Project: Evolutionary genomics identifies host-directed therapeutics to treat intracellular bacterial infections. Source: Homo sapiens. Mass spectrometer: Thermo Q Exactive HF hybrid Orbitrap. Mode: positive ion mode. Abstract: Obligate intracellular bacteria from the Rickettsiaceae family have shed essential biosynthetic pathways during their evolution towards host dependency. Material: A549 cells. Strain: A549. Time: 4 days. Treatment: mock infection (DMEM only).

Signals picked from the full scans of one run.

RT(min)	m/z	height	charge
9.04	700.6582	3.2e6	-
9.04	660.6658	1.9e6	1
9.04	779.7968	1.1e6	1
9.04	765.7800	8.0e5	-
9.05	886.7610	1.2e6	1
9.08	860.7456	8.6e5	1
9.11	882.7332	3.2e6	1
9.12	769.6318	1.5e6	1
9.15	738.6607	3.0e6	1
9.15	1371.9213	1.1e6	-
9.17	848.7697	2.5e6	1
9.17	1338.9448	1.1e6	1
9.18	1369.9137	2.4e6	1
9.18	814.6915	1.4e6	1
9.18	1034.8150	8.0e5	1
9.19	834.7547	2.6e6	1
9.19	1347.9333	1.9e6	1
9.19	1398.9400	1.5e6	-
9.19	984.7993	1.1e6	1
9.19	1428.9896	1.1e6	1
9.19	805.7053	1.1e6	-
9.19	1440.9898	5.5e6	-
9.19	890.7233	2.0e6	1
9.19	793.7052	1.2e6	1
9.19	820.7376	1.1e6	1
9.19	1417.9085	1.1e6	1
9.20	1395.9285	9.9e6	-
9.20	736.6815	1.2e6	1
9.21	966.7545	5.5e6	1
9.21	1373.9487	8.1e6	1
9.21	1441.9935	5.1e6	-
9.21	760.5847	1.2e6	1
9.21	347.7366	7.9e5	2
9.22	1396.9332	8.3e6	1
9.22	547.4722	2.3e6	1
9.22	575.5034	2.2e6	1
9.22	624.6405	1.2e6	-
9.22	890.7802	9.9e5	1
9.22	1475.0683	8.6e5	1
9.22	732.5537	8.0e5	-
9.24	861.7742	2.2e6	1
9.24	954.7885	1.8e6	1
9.24	992.7671	9.2e5	1
9.26	918.8090	9.3e5	1
9.27	902.7572	6.8e6	1
9.27	874.7862	3.1e6	-
9.27	866.7793	1.1e6	-
9.27	832.7293	8.9e5	1
9.27	1421.9425	6.1e6	-
9.27	860.7708	3.6e6	-
9.27	1468.0092	2.5e6	-
9.27	916.7390	2.4e6	1
9.27	650.6808	2.0e6	1
9.27	892.7952	1.6e6	1
9.27	1424.9557	1.1e6	-
9.28	1399.9637	5.0e6	1
9.28	548.5038	2.4e6	-
9.29	846.7542	1.3e6	-
9.30	1467.0059	3.0e6	-
9.30	573.4879	1.0e6	1
9.30	1422.9478	5.5e6	1
9.30	928.7729	5.2e6	1
9.30	969.8354	4.5e6	1
9.30	875.7895	1.9e6	-
9.31	942.7552	1.6e6	1
9.31	795.6476	1.4e6	-
9.31	995.8514	8.6e5	1
9.33	886.7871	1.9e6	1
9.33	924.8018	9.3e5	1
9.33	301.7882	9.2e5	-
9.33	910.7876	8.3e5	1
9.34	840.7076	6.8e6	1
9.34	752.6755	8.2e5	1
9.37	1447.9587	2.9e6	1
9.37	896.7125	1.6e6	1
9.38	1425.9787	2.0e6	1
9.40	950.8169	3.1e6	1
9.40	1378.9751	2.3e6	1
9.40	936.8021	2.2e6	1
9.40	778.6920	2.0e6	-
9.40	922.7861	1.1e6	-
9.40	1387.9643	1.0e6	1
9.41	1404.9906	9.4e6	1
9.41	871.6786	2.2e6	1
9.42	724.6812	3.3e6	1
9.42	1409.9433	1.4e6	1
9.42	872.7713	8.1e5	1
9.43	962.8173	2.6e6	-
9.43	900.8023	2.4e6	1
9.43	1493.0219	9.6e5	1
9.44	977.8360	2.6e6	1
9.44	921.7712	1.5e6	-
9.44	907.7541	1.1e6	-
9.44	779.6955	9.9e5	-
9.45	750.6972	7.7e6	1
9.45	1473.9741	8.0e5	-
9.46	963.8211	1.9e6	-
9.46	755.6522	1.3e6	1
9.46	948.8023	1.1e6	1
9.46	976.8330	3.9e6	-
9.47	821.6631	1.6e6	1
9.47	933.7663	8.0e5	-
9.47	934.7790	7.9e5	-
9.48	897.6937	3.6e6	1
9.49	847.6785	1.3e6	1
9.49	923.7087	8.4e5	1
9.52	1431.0057	7.2e6	1
9.52	966.8186	4.5e6	1
9.52	901.6470	2.3e6	1
9.52	896.7397	2.0e6	-
9.52	467.3155	1.5e6	-
9.52	713.5502	1.3e6	-
9.52	665.6998	9.5e5	-
9.52	887.7644	8.9e5	-
9.53	1366.9747	3.1e6	1
9.53	924.7561	1.0e6	-
9.53	509.3625	8.5e5	1
9.53	739.5652	8.0e5	-
9.54	936.7802	6.8e6	1
9.54	984.7628	1.2e6	1
9.54	645.4873	9.7e5	1
9.55	907.7263	4.5e6	-
9.55	804.7073	3.5e6	-
9.55	220.1818	3.2e6	2
9.55	220.1748	3.1e6	2
9.55	220.4256	2.2e6	-
9.55	220.4325	2.1e6	-
9.55	535.3781	1.7e6	1
9.55	664.6966	1.6e6	-
9.55	1397.0048	1.4e6	-
9.55	603.4406	1.3e6	-
9.55	886.7599	1.2e6	-
9.55	237.1119	1.1e6	-
9.55	781.6135	1.1e6	1
9.55	577.4247	1.0e6	1
9.55	399.2527	9.9e5	-
9.55	591.4407	9.0e5	-
9.55	455.3151	8.9e5	1
9.55	921.7423	9.1e6	1
9.55	671.5036	1.2e6	-
9.55	523.3780	8.5e5	1
9.55	879.2171	8.0e5	-
9.56	549.5077	8.7e5	-
9.57	1375.9637	3.7e6	1
9.57	1397.9435	2.9e6	1
9.57	1457.0202	2.3e6	1
9.57	888.7739	1.5e6	-
9.57	810.7538	9.9e5	1
9.58	926.8166	2.0e6	1
9.58	1002.8494	1.3e6	1
9.59	575.5033	7.0e6	1
9.59	740.6763	6.8e6	1
9.59	1469.0209	6.7e6	1
9.59	1503.0983	1.3e6	-
9.59	914.7956	1.1e6	-
9.59	989.8352	1.0e6	-
9.59	889.7788	1.0e6	1
9.59	824.7672	8.5e5	-
9.60	805.7110	1.9e6	-
9.60	354.7439	1.5e6	2
9.60	549.4869	1.5e6	-
9.60	354.7582	1.2e6	2
9.60	1419.2124	9.9e5	1
9.60	920.8236	8.1e5	-
9.60	898.7830	7.9e5	1
9.61	354.9948	1.4e6	-
9.61	1523.0530	1.2e6	1
9.61	771.6464	1.1e6	-
9.61	1038.8469	9.9e5	1
9.61	355.0089	9.9e5	-
9.61	1489.0839	1.3e6	1
9.61	603.5343	1.1e6	-
9.62	850.7850	5.9e6	1
9.62	822.7481	2.7e6	1
9.62	912.8036	1.8e6	1
9.62	988.8320	1.4e6	-
9.62	732.5535	9.1e5	1
9.62	1064.8634	9.0e5	-
9.62	1052.8620	8.7e5	1
9.63	836.7701	7.5e6	1
9.63	1504.1022	1.4e6	1
9.63	230.1748	8.8e5	-
9.64	808.7288	1.6e6	-
9.64	1541.3639	1.3e6	1
9.64	852.7926	1.1e6	-
9.65	833.7360	5.0e6	1
9.65	301.7971	1.5e6	-
9.65	522.4597	1.3e6	-
9.66	848.7692	4.9e6	1
9.66	493.4250	1.3e6	-
9.67	1451.9839	2.8e6	-
9.67	1495.0377	2.3e6	1
9.67	1427.9941	8.1e6	1
9.67	495.4406	9.2e5	-
9.68	547.4720	4.4e6	1
9.68	906.7544	4.2e6	1
9.68	521.4563	4.0e6	-
9.68	830.7229	3.9e6	1
9.68	1567.3806	1.8e6	1
9.68	361.2479	8.0e5	-
9.69	1449.9719	5.6e6	1
9.69	1593.3992	1.6e6	-
9.69	1530.1184	8.0e5	-
9.70	1594.3990	2.6e6	1
9.70	601.5189	1.6e6	-
9.70	1452.9920	9.8e5	-
9.70	482.4053	8.9e5	-
9.71	797.6627	4.1e6	1
9.71	813.6378	1.1e6	1
9.72	875.7885	3.4e6	-
9.72	519.4408	1.2e6	-
9.73	839.6535	1.6e6	1
9.73	944.7702	1.1e7	1
9.74	823.6784	7.0e6	-
9.74	874.7854	5.3e6	-
9.74	856.7386	3.5e6	1
9.74	301.7888	2.3e6	-
9.74	861.7729	1.9e6	-
9.74	905.8280	1.0e6	-
9.76	1454.0110	2.6e6	1
9.76	1475.9885	2.1e6	1
9.76	825.6840	1.2e6	1
9.76	880.7184	9.0e5	1
9.77	1407.0057	4.0e6	1
9.78	329.0050	1.0e6	-
9.79	1478.0007	1.0e6	-
9.80	824.6817	3.8e6	-
9.80	1023.8818	9.7e5	1
9.81	970.7861	8.3e6	1
9.81	850.6963	3.2e6	-
9.81	1437.9731	2.0e6	1
9.81	932.7699	1.7e6	1
9.81	573.4879	1.3e6	-
9.81	1049.8982	7.9e5	1
9.82	1415.9941	1.9e6	1
9.82	301.7965	1.7e6	-
9.82	866.6712	8.0e5	-
9.82	1497.0524	4.9e6	1
9.83	928.8323	1.1e7	-
9.83	938.8177	2.4e6	1
9.84	780.7077	4.2e6	1
9.84	952.8314	3.2e6	1
9.85	873.6961	1.8e6	1
9.85	1500.0647	1.1e6	1
9.86	865.6683	1.1e6	-
9.86	1463.9913	8.1e5	1
9.86	964.8331	7.1e6	1
9.86	301.7871	1.1e6	-
9.87	978.8481	9.1e6	1
9.87	1459.0370	7.0e6	1
9.87	899.7100	6.9e6	1
9.87	849.6943	5.9e6	-
9.87	223.6841	1.0e6	-
9.88	951.8200	1.6e6	-
9.88	915.6838	1.4e6	1
9.88	811.6781	8.2e5	1
9.89	424.3631	1.2e6	-
9.89	851.6978	1.0e6	-
9.90	925.7254	7.7e6	1
9.90	941.6997	1.6e6	1
9.90	958.7859	1.4e6	-
9.90	223.6911	1.0e6	-
9.92	1395.0064	6.7e6	1
9.92	1022.8168	4.5e6	1
9.92	230.4459	8.8e5	-
9.92	1425.9734	2.4e6	1
9.92	1485.0527	1.4e6	1
9.93	1403.9955	4.0e6	-
9.93	1524.0716	9.0e5	1
9.93	1378.9918	8.4e5	-
9.94	1004.8639	9.9e6	1
9.94	976.8330	2.7e6	1
9.94	1425.0357	1.3e6	-
9.94	230.1878	1.3e6	2
9.94	638.6558	1.3e6	-
9.94	230.1952	1.2e6	2
9.94	230.4386	8.8e5	-
9.95	914.8177	1.1e7	-
9.95	929.8359	6.8e6	-
9.95	996.8011	6.0e6	1
9.95	1404.9982	3.6e6	1
9.95	901.8044	2.0e6	-
9.96	1531.1313	1.3e6	-
9.96	301.7856	1.1e6	-
9.96	959.7891	1.1e6	-
9.97	915.8211	6.8e6	-
9.97	961.7976	3.5e6	1
9.97	301.7954	3.5e6	-
9.97	826.7286	2.4e6	-
9.97	951.7419	9.8e5	1
9.97	778.7275	8.4e5	1
9.98	984.8021	8.4e5	-
9.98	1451.9869	8.1e6	1
9.98	882.7547	4.4e6	1
9.98	603.5348	3.8e6	1
9.98	1030.8795	3.2e6	1
9.98	361.7517	1.3e6	2
9.98	1002.8473	1.1e6	1
9.98	361.7660	1.1e6	-
9.98	1517.1154	9.6e5	1
9.99	1016.8639	3.4e6	1
9.99	926.8167	3.3e6	1
9.99	827.7321	1.6e6	1
9.99	1532.1364	1.2e6	1
9.99	987.8123	1.2e6	1
9.99	362.0025	1.1e6	-
9.99	362.0168	9.7e5	-
10.00	954.8480	9.5e6	1
10.00	911.7818	3.6e6	1
10.00	900.8003	3.3e6	-
10.00	1446.8244	1.0e6	1
10.01	1432.0172	6.1e6	-
10.01	875.7101	2.4e6	-
10.01	1447.2496	8.7e5	-
10.01	837.6947	8.2e5	1
10.01	941.8364	7.1e6	-
10.02	966.8478	5.2e6	1
10.02	752.7128	2.4e6	1
10.03	852.7440	5.6e6	1
10.03	938.8057	1.2e6	-
10.03	953.8354	1.1e6	-
10.04	876.7113	1.5e6	-
10.04	714.6182	5.6e6	1
10.05	859.7575	9.7e6	-
10.05	980.8633	4.5e6	1
10.05	838.7861	4.0e6	1
10.05	1456.0251	3.4e6	1
10.05	852.7981	3.2e6	1
10.05	369.3515	3.1e6	1
10.05	878.7610	2.5e6	1
10.05	1478.0031	2.1e6	1
10.05	891.6840	8.3e5	1
10.07	908.7695	8.1e6	1
10.07	851.7859	2.6e6	-
10.07	952.7753	2.1e6	1
10.07	1571.4112	1.8e6	-
10.07	495.4407	1.5e6	1
10.07	794.7931	9.5e5	-
10.07	815.6537	9.1e5	1
10.07	716.6250	8.2e5	-
10.07	800.6822	2.7e6	-
10.08	1597.4289	1.7e6	1
10.10	1572.4161	2.3e6	1
10.10	801.6857	1.0e6	-
10.12	1435.0374	3.2e6	1
10.12	876.8009	1.0e7	1
10.12	1499.0687	7.6e6	1
10.12	934.7852	7.4e6	1
10.12	521.4562	5.6e6	1
10.12	799.6777	5.0e6	-
10.12	523.4725	2.7e6	-
10.13	550.4908	3.9e6	1
10.13	841.6693	2.8e6	1
10.13	907.8444	2.2e6	-
10.13	820.3296	1.3e6	3
10.13	822.0742	1.2e6	-
10.13	1504.0225	1.0e6	-
10.13	258.0974	9.2e5	-
10.13	349.2047	9.0e5	-
10.13	393.2310	8.3e5	-
10.14	821.1715	1.5e6	-
10.14	896.8227	8.9e5	-
10.14	821.3168	8.7e5	3
10.15	863.7855	2.7e6	-
10.15	1482.0359	9.1e5	-
10.15	1444.0228	1.6e6	-
10.15	820.2945	1.1e6	3
10.16	547.4721	7.0e6	1
10.16	998.8161	5.5e6	1
10.16	846.3274	1.2e6	-
10.16	524.4761	1.2e6	-
10.16	341.2431	1.1e6	-
10.17	1461.0530	1.0e7	1
10.17	1505.0251	8.9e5	-
10.18	884.7703	1.1e7	-
10.18	549.4877	1.1e7	-
10.18	1466.0051	1.3e6	1
10.18	575.5032	9.5e6	1
10.18	906.8395	8.7e6	-
10.18	301.7932	4.6e6	-
10.18	956.7982	4.3e6	1
10.18	847.3045	1.0e6	-
10.19	845.3381	1.5e6	-
10.19	1078.9317	1.3e6	-
10.19	959.7452	8.7e5	-
10.20	902.8169	9.3e6	1
10.20	980.8055	4.0e6	1
10.20	868.6878	1.9e6	1
10.20	847.1930	1.6e6	1
10.20	848.1537	1.3e6	1
10.20	821.1587	1.2e6	-
10.21	885.7722	7.0e6	-
10.21	846.8502	4.4e6	1
10.21	846.8290	4.2e6	-
10.21	1487.0654	1.7e6	-
10.21	1077.9304	1.1e6	-
10.22	867.6842	3.3e6	-
10.22	1051.9119	1.7e6	1
10.22	574.4912	8.4e5	-
10.23	928.7779	1.5e6	-
